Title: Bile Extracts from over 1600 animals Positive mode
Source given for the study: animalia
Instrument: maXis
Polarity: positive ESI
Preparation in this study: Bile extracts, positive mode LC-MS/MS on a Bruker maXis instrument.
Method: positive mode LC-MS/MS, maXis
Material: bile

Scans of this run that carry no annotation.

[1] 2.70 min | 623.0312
msms <- data.frame(mz = c(331.953, 393.971, 413.979, 415.974, 455.988, 475.993, 477.987, 540.005, 558.015, 623.035),
  intensity = c(122, 246, 135, 180, 202, 262, 387, 999, 371, 843))

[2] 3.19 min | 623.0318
msms <- data.frame(mz = c(331.953, 393.970, 413.977, 415.974, 455.986, 475.993, 477.988, 540.006, 558.018, 623.031),
  intensity = c(145, 258, 170, 136, 197, 255, 436, 988, 378, 999))

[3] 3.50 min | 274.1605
msms <- data.frame(mz = c(98.976, 104.092, 104.110, 125.000, 179.129, 184.071, 216.099, 220.175, 262.218, 263.202),
  intensity = c(146, 175, 443, 321, 263, 999, 144, 185, 175, 130))

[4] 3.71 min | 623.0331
msms <- data.frame(mz = c(331.952, 393.970, 415.971, 455.986, 475.995, 477.990, 540.007, 541.008, 558.016, 623.031),
  intensity = c(114, 218, 151, 182, 242, 403, 999, 107, 317, 860))

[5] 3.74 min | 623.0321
msms <- data.frame(mz = c(331.952, 393.968, 413.976, 415.973, 455.988, 475.993, 477.990, 540.007, 558.016, 623.032),
  intensity = c(128, 248, 181, 164, 230, 255, 421, 999, 338, 907))

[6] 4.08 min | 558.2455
msms <- data.frame(mz = c(148.004, 184.060, 207.124, 321.154, 409.670, 497.217, 521.266, 522.224, 555.248, 558.248),
  intensity = c(192, 62, 59, 59, 58, 59, 75, 84, 72, 999))

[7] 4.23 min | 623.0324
msms <- data.frame(mz = c(331.955, 393.970, 413.976, 415.969, 455.986, 475.995, 477.989, 540.006, 558.017, 623.031),
  intensity = c(115, 260, 137, 125, 171, 210, 367, 999, 299, 921))

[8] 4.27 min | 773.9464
msms <- data.frame(mz = c(337.252, 462.266, 463.269, 464.266, 480.276, 481.281, 482.279, 498.287, 499.290, 516.298),
  intensity = c(266, 999, 301, 92, 975, 299, 91, 284, 95, 99))

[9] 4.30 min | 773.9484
msms <- data.frame(mz = c(337.251, 462.266, 463.269, 464.265, 480.278, 481.280, 482.281, 498.286, 499.294, 516.297),
  intensity = c(278, 999, 350, 95, 968, 303, 90, 283, 85, 82))

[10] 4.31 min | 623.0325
msms <- data.frame(mz = c(393.969, 413.976, 415.971, 455.987, 475.994, 477.990, 540.006, 541.007, 558.016, 623.033),
  intensity = c(248, 172, 152, 221, 238, 388, 999, 119, 315, 905))

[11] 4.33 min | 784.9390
msms <- data.frame(mz = c(337.251, 462.267, 463.269, 464.268, 480.276, 481.286, 498.284, 520.271, 538.282, 539.282),
  intensity = c(225, 996, 214, 224, 793, 298, 215, 266, 999, 236))

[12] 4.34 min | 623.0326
msms <- data.frame(mz = c(393.971, 413.976, 415.972, 455.990, 475.994, 477.987, 540.008, 541.011, 558.017, 623.033),
  intensity = c(226, 165, 148, 213, 250, 396, 999, 143, 365, 905))

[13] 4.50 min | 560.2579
msms <- data.frame(mz = c(148.005, 184.082, 196.059, 255.109, 256.116, 275.139, 498.262, 557.337, 558.335, 560.259),
  intensity = c(103, 99, 70, 155, 88, 66, 65, 545, 251, 999))

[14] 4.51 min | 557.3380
msms <- data.frame(mz = c(104.107, 148.004, 184.073, 186.083, 196.058, 255.108, 475.341, 502.256, 554.245, 557.331),
  intensity = c(99, 150, 133, 95, 136, 107, 105, 79, 120, 999))

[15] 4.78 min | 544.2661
msms <- data.frame(mz = c(104.111, 123.086, 147.090, 184.073, 255.191, 524.230, 538.178, 538.246, 542.296, 544.266),
  intensity = c(24, 16, 16, 114, 17, 19, 19, 33, 18, 999))

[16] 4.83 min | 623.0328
msms <- data.frame(mz = c(331.953, 393.969, 413.975, 415.972, 455.986, 475.994, 477.986, 540.006, 558.018, 623.034),
  intensity = c(126, 251, 154, 130, 215, 226, 312, 999, 308, 855))

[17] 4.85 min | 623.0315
msms <- data.frame(mz = c(331.955, 393.971, 413.974, 415.971, 455.981, 475.992, 477.988, 540.006, 558.018, 623.033),
  intensity = c(122, 219, 143, 134, 193, 268, 440, 999, 373, 923))

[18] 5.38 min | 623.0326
msms <- data.frame(mz = c(331.951, 393.970, 413.974, 415.973, 455.984, 475.994, 477.988, 540.006, 558.015, 623.031),
  intensity = c(150, 202, 122, 164, 204, 213, 435, 955, 286, 999))

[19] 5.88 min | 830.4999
msms <- data.frame(mz = c(104.109, 105.108, 146.981, 184.078, 459.246, 460.253, 518.192, 518.322, 519.324, 520.326),
  intensity = c(487, 32, 56, 105, 984, 255, 33, 999, 230, 39))

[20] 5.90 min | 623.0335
msms <- data.frame(mz = c(393.967, 413.977, 415.970, 455.989, 475.992, 477.989, 540.006, 541.007, 558.014, 623.032),
  intensity = c(260, 232, 150, 221, 230, 419, 936, 160, 348, 999))

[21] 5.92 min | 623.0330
msms <- data.frame(mz = c(331.951, 393.970, 413.979, 415.972, 455.988, 475.995, 477.988, 540.009, 558.018, 623.033),
  intensity = c(162, 286, 180, 143, 219, 254, 356, 999, 336, 789))

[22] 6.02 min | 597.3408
msms <- data.frame(mz = c(157.009, 184.072, 199.024, 421.218, 421.309, 422.310, 439.313, 440.322, 463.315, 597.338),
  intensity = c(143, 177, 371, 134, 999, 371, 436, 242, 206, 611))

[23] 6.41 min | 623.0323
msms <- data.frame(mz = c(184.074, 393.969, 413.980, 415.968, 455.983, 475.994, 477.988, 540.005, 558.019, 623.036),
  intensity = c(364, 197, 128, 168, 215, 212, 349, 999, 349, 865))

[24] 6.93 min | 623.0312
msms <- data.frame(mz = c(351.961, 393.970, 413.976, 415.975, 455.985, 475.993, 477.986, 540.005, 558.017, 623.031),
  intensity = c(101, 254, 164, 127, 186, 244, 364, 999, 274, 758))

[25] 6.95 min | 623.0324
msms <- data.frame(mz = c(393.971, 413.974, 415.972, 455.986, 475.987, 477.990, 540.006, 541.011, 558.016, 623.031),
  intensity = c(228, 180, 157, 239, 188, 398, 999, 131, 291, 843))

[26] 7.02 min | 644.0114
msms <- data.frame(mz = c(184.066, 264.269, 312.983, 331.223, 332.224, 333.227, 335.131, 335.257, 337.110, 414.203),
  intensity = c(90, 63, 52, 999, 272, 54, 46, 108, 198, 43))

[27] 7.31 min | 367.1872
msms <- data.frame(mz = c(142.939, 144.935, 184.077, 367.187),
  intensity = c(999, 174, 168, 310))

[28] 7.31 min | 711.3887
msms <- data.frame(mz = c(142.939, 184.078, 367.187, 368.190, 369.181, 385.198, 408.219),
  intensity = c(174, 73, 999, 180, 41, 34, 31))

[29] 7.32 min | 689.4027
msms <- data.frame(mz = c(142.940, 184.075, 367.187, 368.193, 369.177, 385.197, 408.215),
  intensity = c(296, 54, 999, 190, 37, 97, 51))

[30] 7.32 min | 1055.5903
msms <- data.frame(mz = c(142.940, 367.097, 367.187, 368.192, 369.176, 711.301, 711.385, 712.376, 713.376, 1055.587),
  intensity = c(47, 118, 999, 201, 101, 140, 572, 174, 104, 134))

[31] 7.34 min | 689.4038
msms <- data.frame(mz = c(142.940, 184.071, 367.102, 367.187, 368.193, 369.187, 385.197, 408.217),
  intensity = c(241, 129, 56, 999, 170, 36, 31, 52))

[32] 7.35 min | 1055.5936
msms <- data.frame(mz = c(367.191, 368.192, 369.186, 408.229, 711.299, 711.387, 712.318, 712.389, 713.395, 1055.582),
  intensity = c(999, 154, 136, 72, 117, 499, 134, 207, 135, 149))

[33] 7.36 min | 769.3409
msms <- data.frame(mz = c(142.940, 184.075, 185.034, 195.009, 271.207, 367.187, 368.189, 369.149, 369.188, 711.383),
  intensity = c(98, 244, 40, 97, 41, 999, 239, 43, 81, 86))

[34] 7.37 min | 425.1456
msms <- data.frame(mz = c(140.103, 142.937, 273.116, 367.090, 367.188, 368.189, 369.164, 383.312, 385.193, 408.210),
  intensity = c(43, 327, 54, 46, 999, 167, 46, 44, 90, 75))

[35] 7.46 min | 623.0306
msms <- data.frame(mz = c(289.942, 393.970, 413.977, 415.969, 455.988, 475.988, 477.983, 540.007, 558.014, 623.033),
  intensity = c(98, 294, 133, 150, 195, 196, 337, 999, 338, 928))

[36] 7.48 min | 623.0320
msms <- data.frame(mz = c(393.968, 413.976, 415.974, 455.992, 475.997, 477.989, 540.006, 541.014, 558.016, 623.030),
  intensity = c(247, 169, 141, 161, 223, 378, 999, 141, 243, 895))

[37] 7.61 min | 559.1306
msms <- data.frame(mz = c(121.055, 174.130, 177.066, 184.068, 226.037, 237.129, 559.130),
  intensity = c(47, 48, 46, 49, 52, 45, 999))

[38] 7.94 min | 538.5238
msms <- data.frame(mz = c(200.955, 256.265, 264.266, 265.227, 265.272, 282.281, 283.269, 311.289),
  intensity = c(36, 116, 999, 33, 247, 89, 54, 101))

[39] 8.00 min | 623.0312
msms <- data.frame(mz = c(331.956, 393.967, 413.975, 415.970, 455.989, 475.997, 477.988, 540.007, 558.016, 623.031),
  intensity = c(111, 191, 128, 141, 247, 255, 315, 999, 230, 894))

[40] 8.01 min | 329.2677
msms <- data.frame(mz = c(125.003, 125.028, 152.058, 184.075, 185.074, 233.039, 234.044, 236.234, 251.053, 327.076),
  intensity = c(131, 76, 213, 999, 113, 375, 80, 607, 131, 400))

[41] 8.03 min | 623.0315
msms <- data.frame(mz = c(351.959, 393.968, 413.978, 415.973, 475.994, 477.987, 540.003, 541.008, 558.014, 623.031),
  intensity = c(166, 258, 152, 179, 239, 408, 999, 145, 331, 883))

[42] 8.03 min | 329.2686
msms <- data.frame(mz = c(153.077, 184.072, 185.085, 229.097, 233.039, 234.048, 236.233, 237.243, 309.086, 327.077),
  intensity = c(186, 999, 63, 101, 148, 53, 186, 52, 49, 301))

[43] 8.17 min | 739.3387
msms <- data.frame(mz = c(184.043, 184.071, 189.013, 301.142, 302.139, 349.058, 395.219, 396.213, 413.265, 414.266),
  intensity = c(85, 174, 77, 205, 57, 86, 110, 60, 999, 186))

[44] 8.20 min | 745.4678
msms <- data.frame(mz = c(142.939, 184.076, 395.218, 396.221, 397.214, 436.245),
  intensity = c(160, 76, 999, 180, 68, 32))

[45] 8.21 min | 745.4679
msms <- data.frame(mz = c(142.939, 184.074, 395.217, 396.222, 397.220),
  intensity = c(168, 98, 999, 230, 81))

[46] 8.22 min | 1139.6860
msms <- data.frame(mz = c(142.939, 395.218, 396.222, 397.218, 767.266, 767.448, 768.455, 769.435, 770.481, 1139.697),
  intensity = c(55, 999, 185, 57, 52, 766, 333, 160, 37, 221))

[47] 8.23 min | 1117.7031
msms <- data.frame(mz = c(164.921, 395.166, 395.219, 396.224, 397.208, 436.240, 767.454, 768.439, 769.456, 770.444),
  intensity = c(46, 185, 999, 219, 61, 43, 764, 412, 190, 69))

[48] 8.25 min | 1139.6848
msms <- data.frame(mz = c(184.077, 395.162, 395.218, 396.224, 767.275, 767.455, 768.457, 769.458, 789.441, 1139.697),
  intensity = c(48, 75, 999, 195, 38, 641, 231, 101, 34, 157))

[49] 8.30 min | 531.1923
msms <- data.frame(mz = c(135.971, 142.936, 231.934, 232.926, 237.118, 238.116, 395.214, 396.224, 397.191, 437.253),
  intensity = c(99, 368, 72, 55, 89, 59, 999, 155, 56, 64))

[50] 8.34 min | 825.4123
msms <- data.frame(mz = c(142.941, 184.073, 185.075, 226.954, 395.218, 396.222, 397.203, 436.234, 767.389, 767.442),
  intensity = c(132, 999, 123, 73, 920, 231, 96, 85, 98, 76))

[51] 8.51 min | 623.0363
msms <- data.frame(mz = c(351.956, 393.977, 413.973, 415.962, 455.992, 475.985, 477.991, 540.000, 558.014, 623.036),
  intensity = c(155, 293, 166, 189, 205, 156, 392, 999, 374, 712))

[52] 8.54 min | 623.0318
msms <- data.frame(mz = c(331.952, 393.970, 415.972, 455.988, 475.993, 477.993, 540.004, 541.009, 558.016, 623.030),
  intensity = c(147, 288, 144, 225, 240, 404, 999, 157, 371, 901))

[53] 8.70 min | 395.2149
msms <- data.frame(mz = c(109.097, 134.065, 134.096, 142.936, 184.057, 195.090, 226.946, 264.273, 323.267, 395.215),
  intensity = c(172, 186, 749, 999, 217, 152, 274, 276, 303, 435))

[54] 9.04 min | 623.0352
msms <- data.frame(mz = c(216.924, 226.947, 413.985, 415.968, 475.999, 477.992, 540.007, 541.005, 558.013, 623.034),
  intensity = c(162, 217, 161, 235, 139, 224, 999, 150, 259, 783))

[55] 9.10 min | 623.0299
msms <- data.frame(mz = c(216.924, 393.973, 415.971, 455.988, 475.989, 477.960, 477.993, 540.007, 558.021, 623.030),
  intensity = c(185, 214, 147, 212, 244, 144, 248, 999, 162, 674))

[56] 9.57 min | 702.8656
msms <- data.frame(mz = c(158.966, 159.968, 216.927, 218.918, 226.954, 227.952, 244.968, 294.935, 330.885, 362.923),
  intensity = c(267, 80, 41, 50, 999, 60, 43, 108, 39, 39))

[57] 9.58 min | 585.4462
msms <- data.frame(mz = c(158.902, 158.969, 175.961, 176.061, 184.890, 200.950, 226.950, 244.975, 529.376, 585.447),
  intensity = c(53, 100, 48, 59, 53, 125, 146, 62, 180, 999))

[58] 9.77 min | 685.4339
msms <- data.frame(mz = c(685.434),
  intensity = c(999))

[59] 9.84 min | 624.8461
msms <- data.frame(mz = c(158.966, 216.926, 218.923, 226.951, 477.988, 540.000, 541.014, 558.017, 622.027, 623.026),
  intensity = c(115, 274, 83, 315, 74, 171, 95, 78, 999, 210))

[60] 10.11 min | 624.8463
msms <- data.frame(mz = c(158.966, 216.927, 226.952, 287.938, 539.936, 540.005, 541.021, 558.000, 622.030, 623.025),
  intensity = c(227, 96, 346, 66, 68, 207, 77, 94, 999, 196))
